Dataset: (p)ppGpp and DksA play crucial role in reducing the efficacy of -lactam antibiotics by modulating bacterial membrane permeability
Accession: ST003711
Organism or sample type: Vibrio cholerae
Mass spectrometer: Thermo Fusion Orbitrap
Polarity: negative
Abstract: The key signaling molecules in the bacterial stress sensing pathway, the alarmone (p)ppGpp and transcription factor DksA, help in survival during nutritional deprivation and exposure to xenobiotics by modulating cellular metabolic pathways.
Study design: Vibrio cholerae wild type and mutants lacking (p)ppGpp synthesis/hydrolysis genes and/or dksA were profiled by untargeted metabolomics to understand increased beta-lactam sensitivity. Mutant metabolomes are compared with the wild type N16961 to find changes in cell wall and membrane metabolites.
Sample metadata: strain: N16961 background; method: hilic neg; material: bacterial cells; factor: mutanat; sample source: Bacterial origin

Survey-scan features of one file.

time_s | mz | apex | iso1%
353 | 90.0276 | 5.2e3 | -
353 | 167.9971 | 4.4e3 | -
355 | 188.0564 | 5.4e4 | -
355 | 205.0830 | 5.1e4 | -
355 | 173.0091 | 4.3e4 | -
355 | 161.0454 | 2.2e4 | -
355 | 117.0347 | 1.7e4 | -
355 | 114.0195 | 1.5e4 | -
355 | 200.0565 | 9.2e3 | -
355 | 276.9885 | 7.7e3 | -
355 | 405.5445 | 6.0e3 | -
355 | 175.0611 | 5.3e3 | -
355 | 158.0457 | 4.5e3 | -
356 | 85.0293 | 3.0e4 | -
356 | 156.0301 | 2.9e4 | -
356 | 846.0749 | 2.9e4 | -
356 | 540.0541 | 2.5e4 | -
356 | 103.0399 | 2.5e4 | -
356 | 295.0340 | 2.2e4 | -
356 | 258.9185 | 2.2e4 | -
356 | 130.0508 | 1.9e4 | -
356 | 404.5532 | 1.8e4 | -
356 | 189.0880 | 1.7e4 | -
356 | 239.0675 | 1.2e4 | -
356 | 374.0873 | 8.3e3 | -
356 | 282.9629 | 7.4e3 | -
356 | 220.9620 | 7.4e3 | -
356 | 112.0402 | 7.0e3 | -
356 | 99.0450 | 4.6e3 | -
358 | 808.1191 | 5.7e4 | 28
358 | 243.0624 | 5.0e4 | -
358 | 356.9928 | 2.8e4 | -
358 | 209.0667 | 2.8e4 | -
358 | 316.1517 | 2.7e4 | -
358 | 229.9525 | 1.9e4 | -
358 | 161.0566 | 1.5e4 | -
358 | 294.9032 | 1.4e4 | -
358 | 390.9531 | 1.2e4 | -
358 | 346.1621 | 1.0e4 | -
358 | 884.0304 | 9.4e3 | -
358 | 270.2158 | 8.0e3 | -
358 | 203.0561 | 6.5e3 | -
358 | 370.8334 | 5.7e3 | -
358 | 160.0250 | 5.1e3 | -
358 | 130.0589 | 4.5e3 | -
360 | 98.9667 | 5.1e4 | -
360 | 766.1085 | 4.9e4 | 23
360 | 468.0329 | 4.8e4 | -
360 | 354.9940 | 4.3e4 | -
360 | 234.0620 | 3.3e4 | -
360 | 804.0646 | 2.5e4 | -
360 | 401.5287 | 2.1e4 | -
360 | 195.0510 | 1.8e4 | -
360 | 383.5482 | 1.5e4 | -
360 | 199.0013 | 1.5e4 | -
360 | 270.8588 | 1.2e4 | -
360 | 192.0877 | 1.0e4 | -
360 | 368.8359 | 1.0e4 | -
360 | 272.8562 | 9.6e3 | -
360 | 254.8849 | 7.6e3 | -
360 | 278.9293 | 6.5e3 | -
360 | 151.0400 | 5.4e3 | -
360 | 390.2946 | 4.9e3 | -
360 | 274.0684 | 4.3e3 | -
362 | 358.1440 | 4.3e4 | -
362 | 136.8916 | 4.1e4 | -
362 | 191.0673 | 4.0e4 | -
362 | 135.8947 | 1.7e4 | -
362 | 390.0559 | 1.5e4 | -
362 | 351.9976 | 1.3e4 | -
362 | 332.1466 | 9.6e3 | -
362 | 132.9000 | 8.7e3 | -
362 | 248.0777 | 7.2e3 | -
362 | 215.0099 | 6.1e3 | -
363 | 516.0541 | 5.6e4 | -
363 | 281.9789 | 4.3e4 | -
363 | 455.0976 | 2.4e4 | -
363 | 175.0247 | 1.9e4 | -
363 | 266.0050 | 1.6e4 | -
363 | 646.2581 | 1.5e4 | -
363 | 278.0882 | 1.5e4 | -
363 | 189.0404 | 1.4e4 | -
363 | 512.5737 | 1.3e4 | -
363 | 528.0540 | 1.2e4 | -
363 | 267.9633 | 1.1e4 | -
365 | 373.1003 | 5.6e4 | -
365 | 183.9707 | 5.4e4 | -
365 | 168.0277 | 5.2e4 | -
365 | 112.9371 | 3.3e4 | -
365 | 406.5430 | 3.2e4 | -
365 | 523.1684 | 2.8e4 | -
365 | 175.0724 | 2.8e4 | -
365 | 288.1203 | 2.7e4 | -
365 | 498.0433 | 2.6e4 | -
365 | 308.0989 | 2.6e4 | -
365 | 274.0571 | 2.6e4 | -
365 | 156.0665 | 2.4e4 | -
365 | 221.9755 | 2.2e4 | -
365 | 233.0304 | 2.2e4 | -
365 | 360.1415 | 2.1e4 | -
